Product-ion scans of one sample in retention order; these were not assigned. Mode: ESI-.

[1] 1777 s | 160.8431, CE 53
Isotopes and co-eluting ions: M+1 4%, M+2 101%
51.7241/5;
58.1544/5;
60.3137/6;
71.7642/5;
77.1185/6;
77.1408/6;
81.8775/5;
95.6832/5;
99.3087/5;
102.4583/5;
121.8470/5;
155.3076/6;
160.8435/100

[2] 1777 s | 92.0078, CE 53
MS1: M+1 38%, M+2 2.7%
57.9883/76;
71.8613/72;
72.9152/100;
77.3486/70

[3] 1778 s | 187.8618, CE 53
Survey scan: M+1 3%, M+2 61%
51.9950/3;
61.9883/100;
126.9011/3;
141.8695/56;
159.8800/32;
187.8622/6

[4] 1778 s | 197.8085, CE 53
61.9884/100;
68.9961/34;
91.9905/44;
100.9072/20;
135.9795/22;
162.8409/71;
195.1565/23;
197.8079/24

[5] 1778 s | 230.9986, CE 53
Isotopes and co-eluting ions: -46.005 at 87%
57.5737/14;
65.3353/15;
68.9958/100;
76.8663/15;
87.2470/19;
88.9967/15;
91.9896/18;
174.5424/20

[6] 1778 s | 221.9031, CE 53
53.1535/78;
78.5859/82;
104.7387/87;
118.9008/100;
193.2724/84;
209.8197/81;
217.2928/82

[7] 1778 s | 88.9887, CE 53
56.0238/100;
60.0817/96;
69.0355/96

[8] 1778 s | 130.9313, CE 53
57.3007/68;
62.0763/72;
82.4121/71;
85.2872/69;
86.9410/100;
92.7502/82;
98.6778/86

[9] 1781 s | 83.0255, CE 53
53.7848/9;
58.5505/11;
61.1575/11;
65.0422/10;
73.7051/12;
83.0255/100

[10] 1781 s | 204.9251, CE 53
61.9883/100;
91.9931/9;
126.9801/6;
148.8068/5

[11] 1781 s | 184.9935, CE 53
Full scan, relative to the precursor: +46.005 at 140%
52.1850/12;
58.3221/14;
65.8214/13;
68.9959/100;
74.6753/13;
91.9922/38;
125.7502/16;
161.3898/17;
176.6403/17

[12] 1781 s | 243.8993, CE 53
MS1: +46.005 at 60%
50.9759/13;
61.9885/100;
91.9422/15;
91.9898/23;
104.8689/13

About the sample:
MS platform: Thermo Q Exactive Orbitrap
Sample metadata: run type: pooled QC; sample source: Quality Control; chromatography: HILIC; Merck SeQuant ZIC-HILIC (150 x 2.1 mm, 5 µm); treatment group: Quality Control; material: Duodenum
Title: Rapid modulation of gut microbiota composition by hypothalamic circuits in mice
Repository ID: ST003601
